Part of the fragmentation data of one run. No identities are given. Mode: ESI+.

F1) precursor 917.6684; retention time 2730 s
M/Z | 471.4120 | 470.4224 | 469.4391
Rel. Int. | 54 | 100 | 55

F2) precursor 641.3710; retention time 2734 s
M/Z | 590.2274 | 517.4203 | 495.4383 | 413.2062 | 359.7438 | 299.8810 | 273.9502 | 271.2566 | 259.3130 | 211.2047 | 194.7740 | 180.9203 | 146.9812
Rel. Int. | 2 | 49 | 46 | 3 | 2 | 2 | 3 | 2 | 2 | 5 | 3 | 2 | 100

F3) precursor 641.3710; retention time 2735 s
M/Z | 624.5758 | 623.5309 | 517.4848 | 495.4904 | 146.9259
Rel. Int. | 10 | 14 | 100 | 15 | 2

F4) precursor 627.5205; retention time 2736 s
M/Z | 610.5420 | 609.5825 | 608.9099 | 597.8384 | 585.0169 | 569.3047 | 567.3819 | 540.9937 | 469.3891 | 341.2645 | 340.2701 | 339.2343 | 314.9981 | 314.2870 | 270.1784 | 228.2032 | 204.0494 | 203.1011
Rel. Int. | 9 | 16 | 5 | 4 | 10 | 18 | 8 | 7 | 14 | 83 | 100 | 47 | 12 | 20 | 7 | 4 | 4 | 9

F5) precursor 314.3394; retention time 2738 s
M/Z | 305.1909 | 298.3100 | 297.1987 | 296.2534 | 279.3344 | 273.2032 | 272.1524 | 269.2088 | 268.2900 | 256.1463 | 254.2592 | 239.1447 | 237.2428 | 215.2585 | 185.2399 | 160.1307 | 98.1175
Rel. Int. | 3 | 3 | 32 | 100 | 4 | 4 | 4 | 3 | 4 | 5 | 5 | 3 | 2 | 2 | 2 | 2 | 4

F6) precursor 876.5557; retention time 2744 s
M/Z | 859.7021 | 858.9096 | 858.0951 | 818.6650 | 817.6448 | 816.5726 | 792.6329 | 791.5704 | 789.5707 | 775.6488 | 700.7152 | 691.7444 | 690.7751 | 689.7563 | 677.6855 | 603.7322 | 577.6227 | 570.3821
Rel. Int. | 49 | 31 | 14 | 14 | 38 | 21 | 17 | 72 | 26 | 54 | 18 | 100 | 22 | 15 | 17 | 33 | 36 | 18

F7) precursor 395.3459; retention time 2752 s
M/Z | 378.3300 | 377.3415 | 359.4205 | 353.3112 | 339.3140 | 337.1295 | 335.1969 | 321.3585 | 193.2180 | 191.1576 | 177.1415 | 167.1119 | 151.1506 | 149.0600 | 137.0960 | 122.9777 | 97.0723 | 95.0660
Rel. Int. | 13 | 100 | 17 | 7 | 6 | 12 | 8 | 5 | 5 | 7 | 5 | 6 | 7 | 6 | 5 | 5 | 8 | 8

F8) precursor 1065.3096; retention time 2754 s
M/Z | 1047.7129 | 1033.9354 | 1007.8439 | 1005.6619 | 980.5523 | 961.4454 | 945.7110 | 929.5178 | 911.6526 | 903.4715 | 861.5961 | 809.5100 | 780.5110 | 743.4532 | 665.8832 | 601.6816 | 592.1681 | 503.6688
Rel. Int. | 84 | 31 | 38 | 39 | 100 | 30 | 38 | 54 | 36 | 57 | 26 | 27 | 33 | 29 | 59 | 63 | 28 | 27

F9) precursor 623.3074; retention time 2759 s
M/Z | 606.8378 | 606.1891 | 604.6573 | 567.4779 | 322.0204 | 267.2280 | 249.2547
Rel. Int. | 2 | 100 | 6 | 4 | 34 | 57 | 3

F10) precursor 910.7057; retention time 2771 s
M/Z | 893.7446 | 892.8116 | 875.7499 | 867.9833 | 852.5487 | 842.1285 | 826.6754 | 791.5997 | 723.7525 | 666.8058 | 651.6724 | 650.6045 | 649.5454 | 648.6331 | 629.0071 | 504.4624 | 284.0947 | 282.9890
Rel. Int. | 10 | 11 | 15 | 10 | 14 | 10 | 20 | 11 | 16 | 12 | 47 | 100 | 67 | 44 | 13 | 11 | 10 | 27

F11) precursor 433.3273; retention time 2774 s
M/Z | 416.3183 | 415.4071 | 397.4887 | 375.3628 | 363.3461 | 323.0046 | 321.0399 | 313.3483 | 307.2971 | 293.1904 | 289.1246 | 279.3193 | 275.1034 | 148.9752 | 141.0601 | 127.0337 | 99.0273 | 85.0349
Rel. Int. | 14 | 42 | 7 | 6 | 4 | 16 | 15 | 4 | 22 | 31 | 100 | 4 | 99 | 64 | 67 | 61 | 15 | 38

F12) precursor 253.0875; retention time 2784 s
M/Z | 236.1206 | 235.1118 | 225.2005 | 217.1562 | 211.0389 | 207.2220 | 197.1656 | 196.1305 | 194.9392 | 192.9733 | 181.1463 | 179.1411 | 178.1729 | 175.0534 | 169.0630 | 151.1703 | 138.0788 | 123.0429
Rel. Int. | 22 | 100 | 5 | 16 | 55 | 7 | 6 | 26 | 94 | 38 | 7 | 5 | 8 | 5 | 13 | 5 | 10 | 5

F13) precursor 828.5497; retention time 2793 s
M/Z | 811.5184 | 810.6361 | 794.7493 | 785.6090 | 769.5710 | 768.7036 | 765.5677 | 742.6517 | 741.5690 | 727.6578 | 705.5909 | 687.6238 | 643.7062 | 629.7296 | 628.9427 | 622.4457 | 471.5006 | 183.9708
Rel. Int. | 13 | 27 | 4 | 4 | 9 | 5 | 3 | 3 | 54 | 3 | 3 | 6 | 4 | 22 | 6 | 6 | 2 | 100

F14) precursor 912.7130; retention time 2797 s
M/Z | 895.8394 | 894.8918 | 883.0157 | 868.7663 | 854.5886 | 852.7218 | 827.6599 | 826.6627 | 825.7408 | 794.8627 | 793.5756 | 792.6453 | 758.5447 | 726.5911 | 713.8348 | 652.6877 | 651.6768 | 370.4322
Rel. Int. | 22 | 24 | 12 | 13 | 11 | 9 | 33 | 18 | 29 | 11 | 26 | 9 | 10 | 36 | 13 | 100 | 20 | 9

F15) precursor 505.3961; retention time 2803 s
M/Z | 496.9667 | 488.3225 | 487.5756 | 477.4521 | 461.4449 | 460.3787 | 445.3582 | 432.2818 | 420.0473 | 411.3428 | 407.2299 | 399.2699 | 317.2838 | 309.1935 | 300.0995 | 288.9474 | 235.1798 | 193.1113
Rel. Int. | 6 | 14 | 100 | 6 | 8 | 6 | 5 | 5 | 5 | 8 | 6 | 5 | 5 | 6 | 6 | 5 | 9 | 5

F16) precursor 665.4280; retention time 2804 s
M/Z | 647.4196 | 609.3672 | 591.3563 | 553.3005 | 541.4756 | 540.4684 | 535.2947 | 497.2956 | 497.2382 | 495.2644 | 479.2324 | 471.3347 | 439.2015 | 218.0215 | 217.0174 | 184.0735 | 149.0583 | 146.9808
Rel. Int. | 100 | 8 | 70 | 18 | 53 | 5 | 40 | 4 | 28 | 5 | 14 | 9 | 4 | 5 | 10 | 6 | 5 | 6

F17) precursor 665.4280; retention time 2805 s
M/Z | 647.4677 | 609.3683 | 591.4020 | 553.3096 | 541.4893 | 471.3260
Rel. Int. | 100 | 33 | 12 | 3 | 6 | 2

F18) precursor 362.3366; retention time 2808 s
M/Z | 362.3375 | 296.9703 | 287.3430 | 268.3357 | 264.2668 | 232.8105 | 225.9675 | 212.9950 | 92.0081
Rel. Int. | 100 | 3 | 3 | 3 | 7 | 3 | 4 | 3 | 3

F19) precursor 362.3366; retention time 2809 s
M/Z | 345.2294 | 344.3173 | 334.3133 | 327.1785 | 323.7745 | 320.1862 | 307.2233 | 305.2594 | 304.2748 | 303.2309 | 302.2794 | 290.2136 | 264.2812 | 209.0275 | 201.1960 | 132.1155 | 130.1716 | 124.0155
Rel. Int. | 86 | 100 | 22 | 20 | 14 | 15 | 35 | 12 | 19 | 11 | 27 | 21 | 13 | 11 | 13 | 10 | 15 | 17

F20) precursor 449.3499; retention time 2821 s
M/Z | 431.3905 | 391.3330 | 309.1557 | 308.1568 | 307.1478 | 291.1095 | 290.1506 | 289.1071 | 149.9612 | 148.9028 | 143.0510 | 142.0419 | 141.0252 | 139.9444 | 100.0297 | 99.0112 | 86.0385 | 85.0376
Rel. Int. | 20 | 3 | 24 | 20 | 5 | 100 | 95 | 39 | 6 | 7 | 15 | 68 | 85 | 4 | 13 | 24 | 13 | 32

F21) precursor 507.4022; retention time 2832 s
M/Z | 492.7289 | 490.4850 | 489.5015 | 488.8684 | 471.5643 | 465.2910 | 462.4586 | 451.2907 | 449.8697 | 448.4022 | 447.4806 | 446.4978 | 433.5079 | 419.2909 | 387.3888 | 267.2576 | 253.0637 | 225.0666
Rel. Int. | 3 | 17 | 100 | 8 | 8 | 4 | 6 | 5 | 11 | 6 | 12 | 5 | 6 | 3 | 3 | 5 | 4 | 6

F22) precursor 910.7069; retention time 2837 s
M/Z | 893.3975 | 892.6281 | 851.8178 | 834.7510 | 826.7552 | 825.6076 | 799.1298 | 793.7786 | 791.5844 | 727.7200 | 726.5793 | 725.6359 | 700.7890 | 651.6495 | 650.6373 | 648.6928 | 598.0588 | 283.0328
Rel. Int. | 28 | 47 | 26 | 37 | 41 | 32 | 19 | 20 | 17 | 17 | 29 | 18 | 28 | 47 | 100 | 37 | 18 | 19

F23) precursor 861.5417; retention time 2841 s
M/Z | 844.6631 | 843.6872 | 801.6212 | 776.5835 | 771.6534 | 699.7123 | 676.7595 | 675.8809 | 662.6921 | 619.5262 | 605.2731 | 601.6451 | 600.9353 | 555.3779 | 471.2344 | 415.1594 | 345.2365 | 313.3409
Rel. Int. | 17 | 32 | 8 | 7 | 5 | 16 | 16 | 5 | 19 | 6 | 6 | 100 | 5 | 12 | 9 | 6 | 9 | 6

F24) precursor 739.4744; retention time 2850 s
M/Z | 722.6161 | 721.5743 | 680.5636 | 679.6479 | 641.5140 | 603.5182 | 598.5486 | 475.3077 | 419.3029 | 376.2414 | 375.2936 | 364.3454 | 303.3591 | 256.2579 | 255.2604 | 229.2362 | 227.1138 | 184.0582
Rel. Int. | 28 | 100 | 54 | 27 | 26 | 49 | 17 | 23 | 22 | 30 | 40 | 20 | 17 | 42 | 42 | 21 | 34 | 23

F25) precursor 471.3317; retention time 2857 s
M/Z | 471.3308 | 407.1707 | 374.0355 | 331.1791 | 330.1743 | 329.1712 | 312.0508 | 281.3100 | 263.7053 | 263.1485 | 221.8226 | 201.8143 | 190.0186 | 189.0144 | 172.0081 | 171.0047 | 103.9434 | 91.0676
Rel. Int. | 100 | 3 | 3 | 4 | 53 | 27 | 2 | 2 | 3 | 3 | 2 | 2 | 3 | 8 | 7 | 9 | 2 | 2

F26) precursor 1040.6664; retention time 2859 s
M/Z | 1023.6649 | 1022.6346 | 998.3611 | 981.4681 | 955.5641 | 954.8966 | 929.6157 | 878.5488 | 860.5952 | 754.6370 | 698.6667 | 554.5839 | 536.5294 | 518.5608
Rel. Int. | 3 | 100 | 2 | 3 | 7 | 2 | 8 | 8 | 17 | 2 | 5 | 4 | 30 | 3

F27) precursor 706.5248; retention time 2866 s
M/Z | 689.6187 | 688.6526 | 470.3900 | 185.9928 | 185.0046 | 184.0015
Rel. Int. | 4 | 6 | 5 | 11 | 25 | 100

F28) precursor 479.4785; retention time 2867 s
M/Z | 479.4763 | 462.3842 | 461.4209 | 443.4789 | 435.5022 | 233.2379 | 207.1408 | 193.1306 | 179.0874 | 165.1026 | 153.0158 | 151.0422 | 139.0224 | 137.0241 | 125.0189 | 123.0381 | 111.0378 | 108.9816
Rel. Int. | 49 | 23 | 100 | 46 | 15 | 17 | 15 | 39 | 25 | 28 | 16 | 56 | 18 | 34 | 30 | 32 | 29 | 38

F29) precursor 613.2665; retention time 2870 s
M/Z | 596.1725 | 594.7587 | 593.8681 | 339.9990 | 327.2977 | 239.1587
Rel. Int. | 100 | 5 | 2 | 29 | 35 | 54

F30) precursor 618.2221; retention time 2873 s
M/Z | 601.4306 | 600.5453 | 599.5589 | 589.4634 | 585.5801 | 583.5109 | 582.6816 | 575.4502 | 573.5010 | 560.6553 | 559.4969 | 558.4709 | 557.4985 | 556.6422 | 455.4449 | 407.3322 | 367.2153 | 329.2884
Rel. Int. | 17 | 100 | 82 | 8 | 8 | 7 | 8 | 7 | 8 | 15 | 13 | 14 | 17 | 12 | 7 | 7 | 7 | 9

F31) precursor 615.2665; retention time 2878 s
M/Z | 598.2977 | 597.3911 | 342.0307 | 341.0417 | 340.0591 | 328.3755 | 327.2894 | 241.1547 | 240.2377 | 239.1729 | 204.2244
Rel. Int. | 100 | 24 | 17 | 4 | 6 | 22 | 20 | 12 | 12 | 33 | 2

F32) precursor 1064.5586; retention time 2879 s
M/Z | 903.8455 | 902.6068 | 901.5986 | 900.5998 | 884.6994 | 773.7792 | 721.2352 | 708.8710 | 492.2959 | 488.5530 | 310.1282 | 249.2960 | 93.0583
Rel. Int. | 5 | 62 | 100 | 20 | 6 | 5 | 6 | 6 | 5 | 6 | 5 | 7 | 5

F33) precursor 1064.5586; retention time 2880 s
M/Z | 1047.2664 | 1046.4380 | 1020.7882 | 1005.1231 | 998.3682 | 956.7239 | 917.5694 | 903.5410 | 902.7341 | 901.7999 | 900.7094 | 886.5435 | 618.5193 | 617.2953 | 575.4885 | 537.4354 | 435.4987 | 415.3241
Rel. Int. | 18 | 18 | 11 | 11 | 10 | 11 | 12 | 15 | 20 | 100 | 27 | 8 | 13 | 10 | 9 | 9 | 11 | 12

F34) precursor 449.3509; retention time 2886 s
M/Z | 431.4485 | 309.1758 | 308.2090 | 307.1987 | 291.1575 | 290.1874 | 289.1247 | 166.9396 | 150.9584 | 149.9565 | 148.9296 | 143.1376 | 142.0816 | 141.0524 | 100.0595 | 99.0632 | 86.0679 | 85.0514
Rel. Int. | 50 | 45 | 38 | 11 | 100 | 99 | 46 | 9 | 17 | 29 | 38 | 15 | 57 | 78 | 11 | 23 | 12 | 26

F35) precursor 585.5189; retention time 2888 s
M/Z | 529.3420 | 473.2795 | 417.2168 | 361.1563 | 287.2357 | 269.2267 | 267.1118 | 203.1790 | 133.1008 | 131.0853 | 121.1008 | 119.0853 | 109.1007 | 107.0850 | 105.0695 | 95.0849 | 93.0695 | 91.0535
Rel. Int. | 12 | 100 | 41 | 5 | 4 | 2 | 3 | 3 | 4 | 3 | 4 | 4 | 6 | 3 | 3 | 5 | 3 | 4

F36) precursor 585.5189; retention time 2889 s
M/Z | 568.5212 | 567.5486 | 530.4937 | 529.3774 | 473.3994 | 353.4315 | 343.3522 | 287.2812 | 281.2951 | 271.2582 | 269.1871 | 225.2674 | 203.1047 | 201.1690 | 185.0822 | 171.0442 | 157.0198
Rel. Int. | 3 | 11 | 2 | 100 | 8 | 3 | 2 | 6 | 7 | 3 | 28 | 2 | 10 | 2 | 2 | 3 | 4

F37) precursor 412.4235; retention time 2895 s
M/Z | 394.4001 | 384.4634 | 313.0462 | 309.0650 | 308.2052 | 301.1397 | 300.3239 | 218.0196 | 217.0165 | 189.0155 | 182.8279 | 175.1063 | 171.0040 | 123.1160 | 107.0844
Rel. Int. | 14 | 6 | 5 | 5 | 6 | 100 | 34 | 8 | 7 | 25 | 5 | 4 | 13 | 7 | 6

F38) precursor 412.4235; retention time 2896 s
M/Z | 395.3217 | 394.3733 | 376.3289 | 370.1076 | 367.3289 | 356.2643 | 354.1908 | 353.2124 | 352.3028 | 351.3000 | 342.3817 | 338.3596 | 301.2158 | 300.2458 | 217.9937 | 216.9189 | 188.9556 | 171.0879
Rel. Int. | 73 | 100 | 8 | 19 | 7 | 8 | 10 | 10 | 25 | 11 | 7 | 7 | 68 | 36 | 16 | 12 | 8 | 10

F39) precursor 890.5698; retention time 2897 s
M/Z | 803.5538 | 728.4637 | 463.2192 | 349.2098 | 304.9998 | 287.9926 | 286.9891 | 268.9803 | 124.9369
Rel. Int. | 2 | 3 | 3 | 2 | 5 | 16 | 100 | 3 | 3

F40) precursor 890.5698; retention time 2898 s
M/Z | 873.8079 | 872.7451 | 855.7438 | 832.7269 | 831.7684 | 831.0338 | 816.7654 | 803.6469 | 789.6090 | 648.7349 | 634.8903 | 626.6393 | 625.9369 | 585.6481 | 339.2902 | 289.0959 | 287.9908 | 286.9534
Rel. Int. | 8 | 18 | 7 | 3 | 5 | 5 | 3 | 24 | 5 | 4 | 2 | 4 | 3 | 3 | 3 | 5 | 17 | 100

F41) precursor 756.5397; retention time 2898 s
M/Z | 339.2883 | 195.0031 | 187.0799 | 186.0771 | 185.0762 | 184.0726 | 155.0096
Rel. Int. | 11 | 2 | 3 | 23 | 32 | 100 | 7

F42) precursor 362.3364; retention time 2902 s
M/Z | 345.2008 | 344.1726 | 334.3964 | 320.2096 | 316.0120 | 307.1745 | 306.2047 | 304.2985 | 302.1378 | 292.2736 | 290.3565 | 288.2021 | 284.2018 | 279.1729 | 250.2019 | 195.1711 | 170.1357 | 136.1661
Rel. Int. | 63 | 100 | 11 | 25 | 15 | 25 | 32 | 25 | 27 | 11 | 8 | 17 | 10 | 13 | 15 | 9 | 19 | 10

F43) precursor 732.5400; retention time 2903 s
M/Z | 714.6282 | 591.5057 | 185.9972 | 185.0020 | 183.9975
Rel. Int. | 3 | 2 | 10 | 26 | 100

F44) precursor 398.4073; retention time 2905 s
M/Z | 382.3397 | 381.3969 | 380.4432 | 363.3066 | 362.2397 | 356.2892 | 340.3309 | 339.1531 | 338.2746 | 309.2946 | 299.1122 | 283.2802 | 268.3060 | 267.1291 | 255.1787 | 199.0728 | 170.1360 | 154.9878
Rel. Int. | 7 | 52 | 98 | 9 | 6 | 9 | 11 | 11 | 13 | 7 | 100 | 4 | 12 | 7 | 9 | 12 | 5 | 7

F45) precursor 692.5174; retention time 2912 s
M/Z | 675.5984 | 569.4685 | 184.9732 | 183.9723
Rel. Int. | 2 | 14 | 18 | 100

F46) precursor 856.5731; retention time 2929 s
M/Z | 839.7497 | 838.7561 | 798.6556 | 797.6575 | 796.6168 | 769.6721 | 671.6100 | 657.6421 | 600.2744 | 186.0426 | 185.0482 | 184.0021
Rel. Int. | 4 | 9 | 2 | 5 | 4 | 11 | 5 | 3 | 4 | 11 | 19 | 100

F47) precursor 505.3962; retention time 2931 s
M/Z | 497.5361 | 496.9089 | 488.5131 | 487.5963 | 486.9627 | 449.4627 | 447.4924 | 446.5114 | 445.3870 | 431.4608 | 429.4399 | 417.5044 | 407.4892 | 377.3906 | 281.1089 | 266.2587 | 219.2018 | 207.1395
Rel. Int. | 8 | 25 | 18 | 100 | 12 | 39 | 19 | 6 | 17 | 5 | 4 | 6 | 4 | 5 | 5 | 4 | 4 | 4

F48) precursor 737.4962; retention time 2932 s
M/Z | 720.7316 | 719.6606 | 718.7313 | 701.6936 | 693.5126 | 679.7561 | 678.5871 | 664.5568 | 639.5598 | 596.6262 | 552.6347 | 483.4200 | 482.4409 | 481.3219 | 465.5178 | 464.5014 | 291.1533 | 183.9910
Rel. Int. | 12 | 64 | 23 | 12 | 9 | 27 | 22 | 9 | 45 | 44 | 11 | 100 | 90 | 11 | 9 | 14 | 9 | 41

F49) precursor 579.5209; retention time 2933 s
M/Z | 561.5787 | 522.6113 | 505.6095 | 322.3514 | 321.3242 | 267.2656 | 266.2489 | 265.2660 | 248.2510 | 247.2466 | 240.2255 | 239.2321 | 165.0934 | 151.0751 | 149.0735 | 137.0266 | 135.0141 | 123.0247
Rel. Int. | 9 | 6 | 8 | 31 | 25 | 13 | 100 | 98 | 18 | 18 | 40 | 52 | 8 | 9 | 8 | 9 | 13 | 10

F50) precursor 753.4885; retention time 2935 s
M/Z | 694.4408 | 692.1213 | 665.2150 | 581.1726 | 570.4543 | 569.4539 | 548.4745 | 547.4697 | 450.1293 | 237.2222 | 185.0765 | 184.0725 | 146.9812 | 135.1153 | 124.9995 | 109.1009 | 105.0677 | 95.0848
Rel. Int. | 4 | 3 | 2 | 2 | 19 | 15 | 19 | 12 | 2 | 3 | 9 | 100 | 98 | 3 | 5 | 4 | 2 | 7

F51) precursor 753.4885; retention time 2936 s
M/Z | 736.5796 | 735.6933 | 695.5956 | 694.5516 | 693.5744 | 677.6490 | 570.6583 | 569.5535 | 392.4537 | 183.9408
Rel. Int. | 3 | 7 | 5 | 100 | 31 | 2 | 17 | 7 | 2 | 5

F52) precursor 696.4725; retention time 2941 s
M/Z | 648.4282 | 640.3937 | 635.2045 | 623.3845 | 614.4737 | 592.3571 | 584.3154 | 567.3217 | 550.1667 | 536.2991 | 535.2850 | 528.2581 | 527.2537 | 511.2549 | 480.2428 | 186.0767 | 185.0768 | 184.0727
Rel. Int. | 48 | 21 | 19 | 34 | 23 | 100 | 77 | 43 | 28 | 100 | 22 | 94 | 48 | 32 | 33 | 50 | 52 | 86

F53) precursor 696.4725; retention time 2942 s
M/Z | 679.5422 | 678.7474 | 648.4711 | 640.4498 | 639.6382 | 622.3705
Rel. Int. | 100 | 11 | 34 | 11 | 2 | 3

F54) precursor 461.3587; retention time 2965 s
M/Z | 443.4371 | 321.2368 | 307.1744 | 303.1299 | 289.1034 | 167.0438 | 155.0689 | 148.9782 | 141.0456 | 113.0626 | 99.0575 | 85.0368
Rel. Int. | 4 | 28 | 33 | 93 | 100 | 2 | 69 | 15 | 75 | 10 | 39 | 34

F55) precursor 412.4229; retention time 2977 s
M/Z | 412.4247 | 395.3453 | 394.4340 | 384.4622 | 376.3923 | 354.2758 | 352.3208 | 301.2224 | 218.0739 | 217.0192
Rel. Int. | 13 | 9 | 100 | 2 | 2 | 3 | 4 | 14 | 4 | 4

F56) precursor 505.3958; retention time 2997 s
M/Z | 497.0959 | 490.3195 | 489.3104 | 488.4020 | 487.4317 | 486.5056 | 477.4934 | 473.4604 | 469.5025 | 447.4600 | 446.3593 | 445.3548 | 443.4137 | 433.4064 | 405.4178 | 367.2776 | 351.3078 | 293.3537
Rel. Int. | 11 | 3 | 3 | 18 | 100 | 6 | 3 | 3 | 5 | 11 | 4 | 8 | 3 | 4 | 3 | 3 | 3 | 4

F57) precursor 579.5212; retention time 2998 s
M/Z | 505.5107 | 504.5174 | 322.2606 | 321.2635 | 267.1895 | 266.2088 | 265.1838 | 248.1730 | 247.1817 | 240.1737 | 239.1704 | 237.2273 | 165.0714 | 151.0585 | 149.0669 | 137.0001 | 134.9863 | 123.0117
Rel. Int. | 8 | 33 | 47 | 33 | 16 | 100 | 95 | 20 | 18 | 49 | 54 | 10 | 9 | 11 | 10 | 11 | 12 | 9

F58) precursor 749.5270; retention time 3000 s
M/Z | 732.5945 | 731.6343 | 693.4235 | 691.5634 | 689.7162 | 673.6999 | 661.6094 | 651.6542 | 608.6011 | 577.5859 | 564.6129 | 550.6287 | 497.3944 | 496.3976 | 392.3657 | 365.3307 | 364.2391 | 184.0715
Rel. Int. | 20 | 93 | 14 | 46 | 19 | 13 | 21 | 33 | 40 | 100 | 62 | 24 | 32 | 31 | 14 | 16 | 13 | 48

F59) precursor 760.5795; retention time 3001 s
M/Z | 742.5562 | 717.4516 | 701.6389 | 619.5530 | 575.5862 | 183.9814
Rel. Int. | 5 | 10 | 3 | 10 | 15 | 100

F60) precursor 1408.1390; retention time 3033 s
M/Z | 888.6853 | 887.7437 | 886.8245 | 718.7288 | 717.7222 | 705.6439 | 704.7012 | 703.8300 | 686.7529 | 685.7352
Rel. Int. | 21 | 70 | 49 | 4 | 3 | 23 | 100 | 84 | 3 | 2

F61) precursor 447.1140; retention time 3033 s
M/Z | 361.0248 | 360.0273 | 359.0275 | 344.9921 | 343.0143 | 342.0169 | 341.0161 | 326.9830 | 227.0391 | 225.0434 | 223.0641 | 207.0321 | 151.0411 | 150.0416 | 149.0615 | 149.0444 | 149.0228 | 147.0650
Rel. Int. | 48 | 7 | 9 | 3 | 100 | 17 | 15 | 17 | 5 | 7 | 3 | 3 | 12 | 4 | 8 | 32 | 31 | 19

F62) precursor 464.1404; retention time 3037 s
M/Z | 431.0845 | 369.9265 | 361.0244 | 360.0287 | 359.0279 | 343.0143 | 342.0181 | 341.0157 | 325.9186 | 273.8611 | 251.0191 | 248.0479 | 223.0630 | 149.0607 | 149.0442 | 147.0650 | 140.9378 | 96.8736
Rel. Int. | 31 | 3 | 49 | 9 | 6 | 100 | 16 | 21 | 3 | 2 | 3 | 3 | 4 | 5 | 19 | 10 | 3 | 3

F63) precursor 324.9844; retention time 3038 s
M/Z | 308.3255 | 307.2903 | 306.3295 | 293.2679 | 289.3275 | 288.2208 | 283.1007 | 279.3185 | 271.2162 | 268.1693 | 267.1864 | 265.0151 | 246.1657 | 192.9833 | 177.0098 | 111.1194 | 109.0806 | 95.0891
Rel. Int. | 13 | 100 | 12 | 7 | 16 | 7 | 6 | 5 | 10 | 6 | 9 | 29 | 5 | 7 | 6 | 5 | 7 | 5

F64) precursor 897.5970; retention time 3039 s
M/Z | 880.6833 | 879.6743 | 862.9135 | 861.7469 | 839.6634 | 838.6714 | 815.6249 | 811.5866 | 810.5225 | 791.0361 | 766.6489 | 713.5228 | 712.7244 | 703.6030 | 637.6654 | 527.2600 | 339.2606 | 283.1899
Rel. Int. | 29 | 49 | 20 | 12 | 14 | 14 | 15 | 26 | 45 | 18 | 13 | 26 | 50 | 100 | 43 | 15 | 14 | 16

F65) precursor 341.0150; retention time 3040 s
M/Z | 326.0337 | 325.0053 | 323.2020 | 299.2951 | 285.3209 | 281.2553 | 267.3307 | 265.3278 | 151.0374 | 137.1427 | 123.1271 | 111.0623 | 109.0845 | 97.0660 | 95.0084 | 85.0604 | 83.0185 | 81.0903
Rel. Int. | 8 | 100 | 11 | 3 | 21 | 2 | 9 | 2 | 4 | 2 | 8 | 5 | 8 | 10 | 8 | 3 | 4 | 7

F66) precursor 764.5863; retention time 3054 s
M/Z | 666.4573 | 623.5000 | 579.5235 | 185.0765 | 184.0727 | 124.9996
Rel. Int. | 12 | 11 | 7 | 2 | 100 | 2

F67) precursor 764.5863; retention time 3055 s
M/Z | 706.6177 | 666.6054 | 623.5882 | 579.5974 | 578.6226 | 577.6004 | 184.0098
Rel. Int. | 100 | 8 | 30 | 59 | 11 | 10 | 7

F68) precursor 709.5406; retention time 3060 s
M/Z | 187.0804 | 186.0771 | 185.0763 | 184.0727 | 124.9994
Rel. Int. | 3 | 27 | 36 | 100 | 3

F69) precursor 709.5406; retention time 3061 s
M/Z | 186.9918 | 186.0319 | 185.0294 | 184.0375
Rel. Int. | 3 | 22 | 36 | 100

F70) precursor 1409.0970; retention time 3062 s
M/Z | 890.6134 | 889.6007 | 721.6769 | 720.5857 | 717.6696 | 707.5413 | 706.5526 | 704.6212 | 703.6136
Rel. Int. | 53 | 100 | 4 | 8 | 3 | 34 | 71 | 27 | 58

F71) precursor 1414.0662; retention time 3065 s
M/Z | 1355.0713 | 1354.0156 | 891.7018 | 890.7106 | 889.6863 | 722.6727 | 721.6700 | 720.6871 | 708.5812 | 707.6215 | 706.7389
Rel. Int. | 2 | 4 | 2 | 7 | 5 | 4 | 15 | 12 | 22 | 100 | 88

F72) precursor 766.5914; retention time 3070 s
M/Z | 707.4574 | 668.4566 | 625.5086 | 583.4669 | 561.4849 | 375.2505 | 186.0767 | 185.0764 | 184.0726 | 146.9812
Rel. Int. | 30 | 18 | 11 | 57 | 21 | 4 | 3 | 7 | 100 | 41

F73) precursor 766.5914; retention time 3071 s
M/Z | 749.5887 | 748.7009 | 728.5731 | 708.5751 | 707.4984 | 668.6216 | 625.5810 | 624.6174 | 584.4805 | 583.4962 | 581.6255 | 392.2830 | 375.2718 | 184.0050
Rel. Int. | 3 | 5 | 3 | 60 | 100 | 14 | 31 | 3 | 2 | 16 | 3 | 6 | 4 | 8

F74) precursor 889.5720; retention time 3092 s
M/Z | 850.7033 | 726.5695 | 629.5470 | 567.0256 | 390.2547 | 363.2886 | 345.2770 | 341.3034 | 335.0701 | 317.0623 | 289.2518 | 271.2401 | 243.2700 | 243.0231 | 224.1945 | 184.0726 | 170.9898 | 121.1003
Rel. Int. | 9 | 11 | 68 | 9 | 9 | 17 | 68 | 49 | 20 | 30 | 71 | 19 | 10 | 14 | 9 | 100 | 9 | 9

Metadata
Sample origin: Homo sapiens
MS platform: LTQ Orbitrap Velos
Study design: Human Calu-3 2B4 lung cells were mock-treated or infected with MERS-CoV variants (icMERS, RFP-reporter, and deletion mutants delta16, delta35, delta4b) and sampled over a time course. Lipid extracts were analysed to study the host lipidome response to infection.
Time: 0 hours
Material: Calu-3 2B4 cells
Method: lipidomics, positive mode
Treatment: MERS-CoV delta35 mutant infection
Project: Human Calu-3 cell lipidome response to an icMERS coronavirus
